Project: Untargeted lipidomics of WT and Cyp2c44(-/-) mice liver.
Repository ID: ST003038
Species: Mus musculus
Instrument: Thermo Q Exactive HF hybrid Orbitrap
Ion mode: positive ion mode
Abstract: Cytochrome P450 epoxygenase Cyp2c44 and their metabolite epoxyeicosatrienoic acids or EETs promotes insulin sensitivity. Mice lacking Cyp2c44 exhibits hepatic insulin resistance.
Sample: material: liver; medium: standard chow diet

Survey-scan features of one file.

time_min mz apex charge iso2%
7.10 798.5280 1.3e7 1 22
7.10 864.5762 1.1e7 1 -
7.11 424.3421 8.3e7 1 -
7.11 430.3524 2.2e7 1 -
7.11 429.2972 1.4e7 1 -
7.11 822.5655 1.2e7 1 -
7.11 796.5510 1.2e7 1 -
7.12 391.2843 6.0e7 1 -
7.13 283.2058 2.2e7 1 -
7.13 539.4459 1.1e7 1 -
7.13 540.4983 9.4e6 - -
7.15 269.2265 1.3e8 1 2
7.16 510.3553 1.6e7 1 -
7.18 832.5723 2.5e7 1 14
7.21 381.2977 3.2e7 1 -
7.24 858.5305 1.1e7 1 17
7.27 426.3577 4.1e7 1 4
7.27 405.2998 1.1e7 1 -
7.30 269.2263 8.6e7 1 2
7.30 838.5611 2.2e7 1 -
7.32 826.5972 4.3e7 1 14
7.32 820.5510 2.2e7 1 -
7.33 790.5610 5.0e7 1 13
7.33 605.4778 9.3e6 - -
7.35 852.6130 2.9e7 1 15
7.36 538.4225 1.3e7 1 7
7.39 884.5454 2.2e8 1 17
7.39 774.5656 6.3e7 1 13
7.39 385.2734 3.5e7 1 4
7.39 557.4564 1.6e7 1 -
7.39 545.3976 1.5e7 1 -
7.39 867.5190 1.2e7 1 15
7.39 571.4138 9.8e6 1 -
7.40 672.4690 1.5e7 1 10
7.40 814.5608 1.5e7 1 -
7.41 772.5504 4.2e7 1 -
7.41 818.5912 1.4e7 1 15
7.41 484.4353 1.3e7 1 -
7.43 798.5655 3.9e7 1 -
7.43 796.5503 1.9e7 1 -
7.43 656.4740 1.2e7 1 10
7.43 816.5760 1.1e7 1 -
7.45 640.4791 3.7e7 1 9
7.45 810.5660 2.3e7 1 13
7.46 454.4612 4.2e7 1 5
7.46 437.4348 1.4e7 1 -
7.46 551.4297 1.1e7 1 -
7.46 407.3153 1.0e7 1 -
7.47 638.4637 2.6e7 1 -
7.47 775.5691 2.5e7 1 -
7.48 524.5029 1.6e7 1 7
7.51 442.3344 1.5e8 1 3
7.51 419.3152 1.5e8 1 5
7.51 860.5453 2.0e7 1 18
7.53 886.5605 2.6e7 1 17
7.54 772.5504 3.2e7 1 -
7.56 568.4574 1.1e7 1 -
7.57 283.2056 1.3e7 1 -
7.59 836.5454 6.1e7 1 -
7.62 580.4339 3.6e7 1 7
7.63 612.1645 5.4e7 1 41
7.65 624.4842 2.8e7 1 9
7.65 852.6123 1.8e7 1 -
7.66 802.5398 3.9e7 1 21
7.66 886.5605 1.1e7 1 -
7.67 822.5658 1.5e8 1 24
7.67 338.3416 5.8e7 1 -
7.67 780.5188 2.3e7 1 30
7.67 643.4190 1.9e7 1 21
7.67 796.5503 1.2e7 1 -
7.67 360.3234 1.2e7 1 -
7.67 492.4172 1.2e7 1 -
7.67 844.5481 1.1e7 1 -
7.67 752.5240 9.8e6 1 -
7.68 798.5659 9.6e7 1 23
7.68 455.3125 2.7e7 1 5
7.68 866.5917 1.1e7 1 36
7.68 820.5495 1.1e7 1 -
7.69 852.5555 9.7e7 1 17
7.69 848.5815 2.8e7 1 -
7.69 854.6279 2.1e7 1 15
7.69 850.5960 1.8e7 1 -
7.69 776.5794 1.4e7 1 16
7.70 774.5659 3.0e7 1 -
7.70 810.5662 1.3e7 1 -
7.72 818.5920 1.8e7 1 20
7.72 557.4565 1.3e7 1 8
7.72 636.4482 9.7e6 1 -
7.73 433.3308 3.1e8 1 5
7.73 856.5139 1.9e7 1 15
7.73 882.6835 9.6e6 1 16
7.75 638.4636 5.1e7 1 -
7.76 587.4307 1.1e7 1 -
7.76 604.4571 1.0e7 1 -
7.77 606.4743 2.7e7 1 -
7.77 682.4605 2.6e7 1 11
7.77 647.4231 1.8e7 1 10
7.77 445.3308 1.3e7 1 -
7.77 802.5956 1.3e7 1 20
7.79 698.4554 1.0e7 1 -
7.80 828.5552 1.4e8 1 15
7.80 810.5080 1.6e7 1 16
7.81 894.6021 1.6e7 1 19
7.83 878.5707 1.1e8 1 17
7.83 752.5235 1.5e7 1 -
7.84 832.5137 1.6e7 1 17
7.84 608.4882 1.5e7 1 9
7.85 778.5393 1.0e8 1 12
7.85 838.5605 5.5e7 1 16
7.86 541.4605 3.4e7 1 7
7.86 523.4501 1.7e7 1 10
7.86 666.4289 1.6e7 1 11
7.88 786.5080 4.7e7 1 13
7.88 485.3019 1.3e7 1 7
7.88 469.3278 9.9e6 1 -
7.89 447.3460 1.8e9 1 5
7.90 696.4758 5.8e7 1 12
7.90 587.4304 1.8e7 1 -
7.91 910.7143 1.5e8 1 21
7.91 679.4492 4.1e7 1 14
7.91 622.4682 3.3e7 1 -
7.91 496.5076 2.1e7 1 -
7.91 836.5237 2.1e7 1 -
7.91 649.4019 1.3e7 1 11
7.93 754.5392 5.2e7 1 12
7.93 557.4562 2.2e7 1 6
7.93 464.3722 1.5e7 1 5
7.93 874.5450 1.2e7 1 -
7.95 854.5707 2.7e8 1 17
7.95 736.4918 2.5e7 1 -
7.95 880.5863 1.5e7 1 19
7.96 778.5396 1.4e8 1 -
7.96 686.1830 2.2e7 1 49
7.96 647.4226 1.5e7 1 11
7.96 822.5651 1.0e7 1 -
7.98 780.5547 4.3e8 1 12
7.98 1584.0953 1.8e7 1 46
7.99 804.5548 8.7e8 1 15
8.01 766.5397 1.4e7 1 -
8.01 626.2159 1.1e7 1 36
8.02 788.5456 1.8e7 1 -
8.04 830.5704 1.2e9 1 15
8.04 812.5238 2.7e7 1 15
8.04 818.5347 1.8e7 1 16
8.04 638.4994 9.4e6 1 13
8.05 461.3616 1.7e8 1 6
8.05 608.4642 1.1e7 1 8
8.07 900.5604 3.0e7 1 16
8.07 738.5092 1.4e7 1 -
8.09 762.5081 2.2e8 1 13
8.09 754.5394 6.5e7 1 -
8.09 768.5548 1.3e7 1 12
8.10 856.5857 5.0e7 1 16
8.10 704.5230 9.6e6 1 -
8.12 808.5130 1.0e8 1 12
8.12 557.4560 2.3e7 1 9
8.12 834.5286 1.2e7 1 -
8.13 792.5551 1.3e8 1 13
8.13 788.5239 1.0e8 1 14
8.13 675.5443 1.9e7 1 10
8.15 806.5700 8.7e8 1 14
8.15 730.5391 1.2e8 1 11
8.15 818.5694 6.5e7 1 14
8.15 701.5597 2.7e7 1 10
8.17 756.5551 6.6e8 1 12
8.17 1586.1120 1.8e7 1 -
8.17 1512.0953 1.6e7 1 43
8.18 780.5549 9.4e8 1 -
8.18 1536.0964 3.4e7 1 55
8.18 1560.0965 3.0e7 1 93
8.20 876.5607 5.4e7 1 14
8.20 541.4606 1.5e7 1 9
8.22 738.5079 3.6e7 1 -
8.22 902.5762 2.7e7 1 16
8.24 782.5691 1.0e9 1 13
8.24 760.2029 9.8e6 1 55
8.25 768.5552 8.7e7 1 13
8.25 794.5700 7.1e7 1 14
8.25 1588.1242 1.4e7 1 50
8.27 832.5851 3.5e8 1 -
8.29 201.6384 1.2e7 - -
8.34 806.5705 1.4e9 1 -
8.34 738.5079 2.4e7 1 -
8.34 689.5599 1.5e7 1 9
8.36 770.5709 6.8e7 1 12
8.36 744.5546 5.6e7 1 12
8.36 834.5939 5.6e7 1 12
8.36 730.5411 4.6e7 1 -
8.36 792.5552 4.0e7 1 -
8.36 740.5227 3.1e7 1 -
8.36 764.5231 2.6e7 1 14
8.36 858.6009 2.2e7 1 23
8.36 794.5701 2.2e7 1 -
8.36 680.5260 1.1e7 1 -
8.37 808.5834 6.5e8 1 14
8.37 1588.1273 1.2e7 1 -
8.39 1590.1420 5.0e7 1 47
8.41 782.5705 1.3e9 1 -
8.41 1564.1274 1.5e8 1 51
8.42 1514.1122 2.1e7 1 -
8.42 1546.0796 1.7e7 1 92
8.44 732.5547 1.4e8 1 11
8.44 820.5854 5.2e7 1 -
8.44 1540.1277 4.2e7 1 -
8.46 790.5382 2.8e7 1 -
8.46 1490.1117 1.0e7 1 48
8.48 758.5705 1.0e9 1 12
8.48 1522.0803 2.8e7 1 47
8.49 1516.1280 2.0e8 1 46
8.51 703.5754 4.2e7 1 11
8.53 764.5230 8.0e7 1 -
8.55 808.5854 7.6e7 1 -
8.55 682.5409 5.6e7 1 12
8.55 904.5916 1.2e7 1 -
8.56 784.5858 5.9e8 1 13
8.56 796.5849 6.6e7 1 -
8.56 1568.1569 2.4e7 1 48
8.56 1525.0970 1.2e7 - -
8.58 740.5233 6.8e7 1 -
8.58 766.5387 6.0e7 1 -
8.59 753.6142 3.3e7 1 11
8.59 860.6167 2.9e7 1 -
8.59 1574.1108 9.6e6 1 83
8.61 834.6016 1.3e9 1 -
8.61 746.5701 4.4e7 1 12
8.61 794.6065 3.2e7 1 -
8.62 768.5910 3.6e7 1 27
8.62 1550.1084 1.4e7 1 -
8.64 772.5860 2.6e8 1 13
8.64 716.5231 1.1e8 1 10
8.64 742.5387 5.1e7 1 13
8.64 541.4603 2.5e7 1 10
8.64 705.5912 1.6e7 1 -
8.64 820.5855 1.3e7 1 -
8.64 523.4498 1.0e7 1 9
8.65 836.6112 2.6e8 1 14
8.65 684.5565 6.7e7 1 12
8.65 658.5407 6.1e7 1 11
8.65 798.6017 4.8e7 1 13
8.65 828.6128 2.1e7 1 14
8.65 848.6164 1.8e7 1 15
8.65 744.5906 1.7e7 1 -
8.65 854.6270 1.6e7 1 -
8.65 768.5525 1.6e7 1 13
8.65 906.6072 1.3e7 1 19
8.65 717.5889 1.3e7 - -
8.66 810.6016 1.2e9 1 15
8.66 1526.1104 1.1e7 1 48
8.68 680.4807 9.8e7 1 12
8.68 663.4538 5.2e7 1 12
8.68 1473.0434 2.0e7 1 50
8.68 1342.9233 1.7e7 1 44
8.70 1570.1742 9.2e7 1 -
8.70 1423.0277 1.2e7 1 46
8.71 760.5861 8.1e8 1 13
8.71 1520.1590 1.1e8 1 46
8.71 608.5243 1.2e7 1 -
8.73 734.5702 1.2e8 1 11
8.73 1494.1435 2.8e7 1 47
8.73 1552.1273 2.4e7 1 -
8.75 1546.1743 8.6e7 1 49
8.75 792.5538 7.7e7 1 18
8.75 634.5408 4.5e7 - -
8.75 1578.1422 1.9e7 1 -
8.77 1572.1883 8.0e7 1 49
8.78 786.6017 1.0e9 1 13
8.78 684.5566 1.1e8 1 -
8.78 836.6171 1.4e7 1 -
8.80 731.6069 7.1e7 1 -
8.80 658.5408 6.4e7 1 -
8.80 1554.1424 2.4e7 1 50
8.80 538.5182 1.5e7 1 6
8.81 812.6170 5.9e8 1 14
8.81 768.5550 2.4e8 1 -
8.81 1536.0961 3.2e7 1 49
8.81 1580.1559 2.0e7 1 57
8.83 824.6163 5.6e7 1 -
8.84 774.6014 1.5e8 1 13
8.84 862.6328 8.5e7 1 -
8.84 718.5388 3.3e7 1 10
8.84 748.5855 2.8e7 1 13
8.84 1512.0961 2.1e7 1 54
8.84 622.5408 1.4e7 1 11
8.84 776.5600 1.1e7 1 -
8.84 596.5245 1.0e7 1 9
8.86 744.5548 1.8e8 1 12
8.86 796.6223 3.4e7 1 11
8.86 718.5752 2.3e7 1 -
8.86 1488.0955 1.7e7 1 44
8.87 800.6173 2.4e8 1 13
8.87 686.5723 1.2e8 1 12
8.87 746.6057 1.1e8 1 10
8.87 771.6373 1.9e7 - -
8.89 660.5566 2.1e8 1 11
8.89 634.5411 1.7e8 1 -
8.89 720.5909 1.1e8 1 10
8.89 770.5704 9.7e7 1 13
8.89 782.5703 3.4e7 1 19
8.89 864.6463 3.0e7 1 16
8.89 733.6223 1.8e7 1 11
8.89 778.5757 1.2e7 1 -
8.89 856.6438 1.1e7 1 16
8.90 752.5600 5.4e7 1 13
8.90 745.6217 3.7e7 - -
8.90 826.6326 3.6e7 1 -
8.90 772.6227 2.9e7 1 -
8.90 820.5861 2.8e7 1 23
8.90 574.4826 1.4e7 - -
8.90 301.2159 1.2e7 1 -
8.91 838.6330 1.8e8 1 -
8.91 541.4605 9.2e7 1 9
8.91 523.4499 4.2e7 1 8
8.91 712.5882 3.7e7 1 13
8.93 584.5247 6.1e7 1 8
8.94 788.6175 1.2e9 1 14
8.94 1576.2219 2.0e7 1 49
8.95 636.5566 1.2e9 1 10
8.95 762.6019 2.1e8 1 13
8.95 339.2888 2.0e7 1 -
8.95 601.5184 1.5e7 1 10
8.96 610.5412 1.0e9 1 9
8.96 814.6328 3.1e8 1 15
8.96 337.2733 4.0e7 1 2
8.96 313.2733 2.5e7 1 -
8.96 1229.0603 2.1e7 1 34
8.96 575.5026 1.9e7 1 10
8.96 1203.0456 1.6e7 1 38
8.96 619.5300 1.4e7 1 9
8.98 811.6698 2.0e8 1 15
9.00 785.6545 3.7e8 1 14
9.00 796.5859 3.0e7 1 -
9.00 848.6540 2.0e7 1 -
9.01 759.6388 4.8e8 1 12
9.01 840.6487 6.1e7 1 -
9.02 746.5709 1.2e8 1 12
9.02 712.5884 2.9e7 1 -
9.02 804.5914 2.0e7 1 -
9.02 720.5549 1.2e7 1 -
9.02 618.5825 1.1e7 1 12
9.02 648.5567 1.1e7 1 -
9.02 758.2236 9.9e6 1 56
9.04 686.5728 1.6e8 1 -
9.04 802.6331 9.4e7 1 14
9.04 772.5864 6.7e7 1 13
9.04 285.2211 6.5e7 1 2
9.04 566.5505 3.0e7 1 10
9.04 890.6646 1.4e7 1 -
9.04 850.6691 1.2e7 1 -
9.04 592.5661 1.2e7 1 -
9.05 688.5875 1.4e8 1 11
9.05 831.6959 3.2e7 1 16
9.05 828.6482 2.5e7 1 13
9.05 776.6175 2.4e7 1 14
9.05 758.5707 2.0e7 1 -
9.06 624.5569 6.3e7 1 9
9.06 598.5403 3.2e7 1 8
9.06 824.6538 3.0e7 1 -
9.06 714.6040 2.3e7 1 14
9.06 806.6064 1.3e7 1 -
9.08 799.6700 4.8e8 1 14
9.08 650.5726 3.0e7 1 10
9.08 805.6799 2.1e7 1 15
9.08 892.6793 1.0e7 1 16
9.09 541.4607 6.5e7 1 8
9.09 748.6230 4.4e7 1 13
9.09 558.4879 2.9e7 1 9
9.09 523.4502 2.9e7 1 8
9.09 780.5912 1.8e7 1 -
9.10 773.6546 5.6e8 1 12
9.11 842.6643 4.1e7 1 16
9.11 866.6646 2.1e7 1 -
9.11 606.5820 1.0e7 1 -
9.11 664.6966 9.7e6 1 14
9.12 662.5725 8.1e8 1 15
9.12 816.6488 2.1e8 1 15
9.12 341.3047 1.7e7 1 -
9.12 868.6785 1.6e7 1 14
9.12 645.5455 1.3e7 1 14
9.12 269.2262 9.6e6 1 -
9.14 790.6335 3.5e7 1 11
9.14 577.5182 3.0e7 1 9
9.14 603.5339 3.0e7 1 9
9.14 1259.1067 2.6e7 1 37
9.14 1283.1075 1.0e7 - -
9.15 638.5725 9.9e8 1 10
9.15 612.5570 6.1e8 1 9
9.15 339.2889 6.8e7 1 3
9.15 1233.0920 3.8e7 1 40
9.15 1207.0774 2.4e7 1 33
9.15 313.2733 2.1e7 1 -
9.15 621.5447 1.1e7 1 -
9.17 813.6855 1.5e9 1 15
9.17 586.5403 1.6e7 1 8
9.17 203.4171 9.9e6 2 -
9.20 774.6030 1.2e7 1 13
9.22 787.6703 1.5e9 1 14
9.22 1574.3273 3.1e7 1 54
9.22 554.5504 1.1e7 1 -
9.23 646.6138 6.1e7 1 11
9.24 620.5982 1.0e8 1 10
